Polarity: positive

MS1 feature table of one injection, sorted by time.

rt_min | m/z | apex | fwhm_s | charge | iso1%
15.10 | 509.490 | 1.8e1 | 8 | - | -
15.10 | 702.696 | 1.6e1 | 5 | - | -
15.10 | 551.537 | 1.4e1 | 3 | - | -
15.10 | 109.521 | 1.2e1 | 14 | - | -
15.10 | 607.598 | 1.2e1 | 6 | - | -
15.11 | 522.494 | 3.9e1 | 7 | - | -
15.11 | 554.440 | 2.6e1 | 7 | - | -
15.11 | 664.663 | 2.0e1 | 6 | - | -
15.11 | 484.482 | 1.5e1 | 5 | - | -
15.11 | 519.479 | 1.4e1 | 3 | - | -
15.11 | 663.661 | 1.2e1 | 5 | - | -
15.12 | 578.567 | 2.9e1 | 13 | - | -
15.12 | 648.641 | 2.7e1 | 8 | - | -
15.12 | 609.620 | 2.4e1 | 7 | - | -
15.12 | 480.446 | 1.8e1 | 7 | - | -
15.12 | 682.158 | 1.2e1 | 5 | - | -
15.13 | 650.654 | 2.0e1 | 6 | - | -
15.13 | 492.452 | 1.7e1 | 4 | - | -
15.13 | 163.991 | 1.6e1 | 6 | - | -
15.13 | 215.132 | 1.3e1 | 4 | - | -
15.13 | 147.956 | 1.3e1 | 4 | - | -
15.13 | 604.421 | 1.2e1 | 5 | - | -
15.13 | 466.424 | 9.4e0 | 7 | - | -
15.13 | 182.195 | 9.3e0 | 8 | - | -
15.14 | 576.543 | 4.1e1 | 4 | - | -
15.14 | 138.981 | 3.3e1 | 3 | - | -
15.14 | 156.994 | 2.2e1 | 5 | - | -
15.14 | 543.198 | 1.8e1 | 6 | - | -
15.14 | 660.625 | 1.6e1 | 5 | - | -
15.14 | 124.966 | 1.5e1 | 12 | - | -
15.14 | 125.971 | 1.3e1 | 11 | - | -
15.15 | 447.254 | 4.9e1 | 7 | - | -
15.15 | 559.383 | 4.5e1 | 8 | - | -
15.15 | 534.502 | 4.3e1 | 13 | - | -
15.15 | 564.546 | 3.4e1 | 8 | - | -
15.15 | 520.484 | 2.6e1 | 9 | - | -
15.15 | 541.550 | 1.3e1 | 5 | - | -
15.15 | 302.902 | 1.1e1 | 5 | - | -
15.15 | 142.992 | 4.6e1 | 26 | - | -
15.15 | 510.508 | 4.2e1 | 7 | - | -
15.15 | 241.888 | 2.9e1 | 9 | - | -
15.15 | 558.503 | 1.9e1 | 7 | - | -
15.15 | 311.259 | 1.8e1 | 3 | - | -
15.15 | 518.469 | 1.6e1 | 4 | - | -
15.15 | 497.499 | 1.3e1 | 4 | - | -
15.15 | 136.023 | 1.2e1 | 4 | - | -
15.15 | 659.618 | 1.1e1 | 5 | - | -
15.16 | 245.886 | 4.6e1 | 6 | - | -
15.16 | 580.578 | 3.5e1 | 7 | - | -
15.16 | 622.620 | 3.2e1 | 5 | - | -
15.16 | 636.643 | 2.9e1 | 6 | - | -
15.16 | 512.525 | 2.2e1 | 6 | - | -
15.16 | 338.343 | 1.6e1 | 3 | - | -
15.17 | 113.968 | 3.9e1 | 3 | - | -
15.17 | 554.429 | 2.5e1 | 8 | - | -
15.17 | 539.530 | 2.0e1 | 5 | - | -
15.17 | 573.515 | 1.8e1 | 2 | - | -
15.17 | 112.969 | 1.5e1 | 8 | - | -
15.17 | 516.351 | 1.4e1 | 3 | - | -
15.17 | 102.129 | 1.2e1 | 4 | - | -
15.17 | 538.191 | 1.2e1 | 5 | - | -
15.17 | 642.603 | 1.2e1 | 6 | - | -
15.17 | 667.700 | 1.2e1 | 3 | - | -
15.17 | 514.537 | 1.1e1 | 8 | - | -
15.17 | 291.893 | 1.0e1 | 4 | - | -
15.18 | 496.484 | 2.5e1 | 4 | - | -
15.18 | 506.258 | 2.1e1 | 5 | - | -
15.18 | 178.993 | 1.2e1 | 2 | - | -
15.19 | 524.518 | 3.6e1 | 13 | - | -
15.19 | 482.469 | 2.1e1 | 10 | - | -
15.19 | 537.520 | 2.1e1 | 9 | - | -
15.19 | 641.136 | 1.4e1 | 4 | - | -
15.19 | 612.652 | 1.2e1 | 4 | - | -
15.19 | 215.888 | 1.0e1 | 8 | - | -
15.20 | 566.560 | 4.9e1 | 3 | - | -
15.20 | 494.816 | 2.8e1 | 5 | - | -
15.20 | 256.916 | 2.0e1 | 6 | - | -
15.20 | 591.578 | 1.6e1 | 9 | - | -
15.20 | 101.010 | 4.2e1 | 35 | - | -
15.20 | 138.978 | 3.3e1 | 6 | - | -
15.20 | 602.572 | 2.6e1 | 6 | - | -
15.20 | 563.548 | 2.1e1 | 10 | - | -
15.20 | 672.654 | 1.8e1 | 4 | - | -
15.20 | 696.644 | 1.0e1 | 5 | - | -
15.21 | 578.565 | 3.7e1 | 5 | - | -
15.21 | 558.495 | 1.9e1 | 6 | - | -
15.21 | 504.462 | 1.8e1 | 5 | - | -
15.21 | 577.556 | 1.6e1 | 5 | - | -
15.21 | 647.444 | 1.5e1 | 7 | - | -
15.21 | 626.665 | 1.1e1 | 4 | - | -
15.22 | 453.789 | 4.3e1 | 4 | - | -
15.22 | 622.631 | 3.5e1 | 4 | - | -
15.22 | 447.245 | 2.8e1 | 3 | - | -
15.22 | 644.613 | 2.5e1 | 11 | 1 | 51
15.22 | 567.577 | 1.9e1 | 5 | - | -
15.22 | 451.796 | 1.6e1 | 5 | - | -
15.22 | 688.677 | 1.6e1 | 5 | - | -
15.22 | 183.968 | 1.4e1 | 8 | - | -
15.22 | 306.901 | 1.2e1 | 3 | - | -
15.23 | 158.972 | 3.2e1 | 5 | - | -
15.23 | 117.962 | 3.1e1 | 32 | - | -
15.23 | 568.584 | 3.1e1 | 9 | - | -
15.23 | 554.558 | 3.1e1 | 6 | - | -
15.23 | 156.992 | 2.9e1 | 8 | - | -
15.23 | 456.462 | 1.5e1 | 5 | - | -
15.23 | 137.968 | 1.4e1 | 16 | - | -
15.24 | 284.913 | 4.7e1 | 18 | - | -
15.24 | 548.523 | 4.2e1 | 14 | - | -
15.24 | 650.653 | 3.0e1 | 3 | - | -
15.24 | 508.496 | 2.9e1 | 9 | - | -
15.24 | 553.546 | 2.2e1 | 8 | - | -
15.24 | 313.912 | 1.7e1 | 12 | - | -
15.24 | 449.268 | 1.7e1 | 4 | - | -
15.24 | 558.510 | 1.3e1 | 4 | - | -
15.24 | 229.145 | 1.2e1 | 5 | - | -
15.24 | 224.999 | 1.1e1 | 3 | - | -
15.25 | 223.994 | 3.7e1 | 4 | - | -
15.25 | 582.592 | 2.9e1 | 8 | - | -
15.25 | 586.532 | 2.4e1 | 5 | - | -
15.25 | 542.573 | 1.8e1 | 3 | - | -
15.25 | 927.242 | 1.8e1 | 3 | - | -
15.25 | 565.546 | 1.8e1 | 3 | - | -
15.25 | 185.994 | 1.3e1 | 6 | - | -
15.25 | 583.618 | 1.1e1 | 6 | - | -
15.25 | 544.492 | 1.0e1 | 6 | - | -
15.25 | 578.575 | 4.7e1 | 6 | - | -
15.25 | 618.599 | 2.9e1 | 6 | 1 | 45
15.25 | 140.958 | 2.0e1 | 7 | - | -
15.25 | 563.530 | 1.8e1 | 5 | - | -
15.25 | 273.171 | 1.6e1 | 3 | - | -
15.26 | 550.534 | 3.7e1 | 13 | - | -
15.26 | 660.645 | 2.3e1 | 4 | - | -
15.26 | 101.964 | 2.0e1 | 12 | - | -
15.26 | 549.513 | 1.8e1 | 5 | - | -
15.26 | 112.966 | 1.3e1 | 5 | - | -
15.26 | 125.977 | 1.3e1 | 5 | - | -
15.27 | 505.256 | 4.3e1 | 3 | - | -
15.27 | 245.881 | 4.2e1 | 7 | - | -
15.27 | 540.555 | 3.5e1 | 6 | - | -
15.27 | 241.885 | 2.7e1 | 4 | - | -
15.27 | 632.609 | 2.7e1 | 3 | - | -
15.27 | 543.206 | 2.5e1 | 17 | - | -
15.27 | 465.269 | 2.4e1 | 5 | - | -
15.27 | 112.280 | 9.4e0 | 3 | - | -
15.28 | 512.514 | 3.0e1 | 14 | - | -
15.28 | 114.016 | 2.9e1 | 32 | - | -
15.28 | 588.545 | 2.9e1 | 6 | - | -
15.28 | 603.407 | 2.1e1 | 4 | - | -
15.28 | 256.921 | 2.0e1 | 3 | - | -
15.28 | 674.649 | 1.9e1 | 6 | - | -
15.28 | 658.627 | 1.9e1 | 7 | - | -
15.28 | 113.517 | 1.5e1 | 18 | - | -
15.28 | 470.475 | 1.4e1 | 5 | - | -
15.28 | 615.569 | 1.2e1 | 4 | - | -
15.28 | 598.635 | 1.0e1 | 6 | - | -
15.29 | 646.622 | 3.0e1 | 7 | - | -
15.29 | 662.657 | 2.5e1 | 10 | - | -
15.29 | 518.472 | 2.3e1 | 4 | 1 | 43
15.29 | 555.571 | 1.7e1 | 8 | - | -
15.29 | 661.643 | 1.6e1 | 11 | - | -
15.29 | 215.131 | 1.4e1 | 4 | - | -
15.30 | 620.608 | 4.0e1 | 5 | - | -
15.30 | 510.496 | 3.9e1 | 5 | - | -
15.30 | 616.594 | 2.8e1 | 4 | - | -
15.30 | 565.559 | 2.4e1 | 8 | - | -
15.30 | 428.313 | 1.9e1 | 4 | - | -
15.30 | 436.368 | 1.5e1 | 4 | - | -
15.31 | 100.957 | 2.6e1 | 4 | - | -
15.31 | 664.665 | 2.1e1 | 3 | - | -
15.31 | 580.221 | 1.8e1 | 4 | - | -
15.31 | 302.900 | 1.5e1 | 5 | - | -
15.31 | 182.191 | 1.0e1 | 8 | - | -
15.31 | 566.569 | 4.6e1 | 10 | - | -
15.31 | 496.478 | 2.9e1 | 5 | - | -
15.31 | 482.466 | 2.5e1 | 4 | - | -
15.31 | 614.578 | 2.0e1 | 4 | - | -
15.31 | 611.647 | 1.6e1 | 4 | - | -
15.31 | 514.532 | 1.6e1 | 4 | - | -
15.32 | 505.249 | 4.1e1 | 6 | - | -
15.32 | 508.271 | 4.0e1 | 11 | - | -
15.32 | 539.205 | 3.2e1 | 9 | 3 | 75
15.32 | 527.543 | 1.9e1 | 5 | - | -
15.32 | 589.547 | 1.7e1 | 6 | - | -
15.32 | 102.130 | 1.5e1 | 20 | - | -
15.32 | 288.904 | 1.2e1 | 4 | - | -
15.32 | 507.479 | 1.1e1 | 6 | - | -
15.32 | 675.653 | 1.0e1 | 6 | - | -
15.33 | 223.990 | 4.6e1 | 30 | - | -
15.33 | 554.567 | 4.2e1 | 15 | - | -
15.33 | 508.491 | 2.9e1 | 4 | - | -
15.33 | 676.657 | 2.1e1 | 4 | - | -
15.33 | 492.454 | 1.9e1 | 3 | - | -
15.33 | 530.260 | 1.2e1 | 3 | - | -
15.34 | 138.982 | 3.1e1 | 15 | - | -
15.34 | 658.635 | 2.8e1 | 6 | - | -
15.34 | 602.557 | 2.8e1 | 8 | - | -
15.34 | 560.515 | 2.6e1 | 19 | - | -
15.34 | 650.662 | 2.4e1 | 5 | - | -
15.34 | 625.641 | 2.4e1 | 3 | - | -
15.34 | 518.461 | 2.1e1 | 7 | - | -
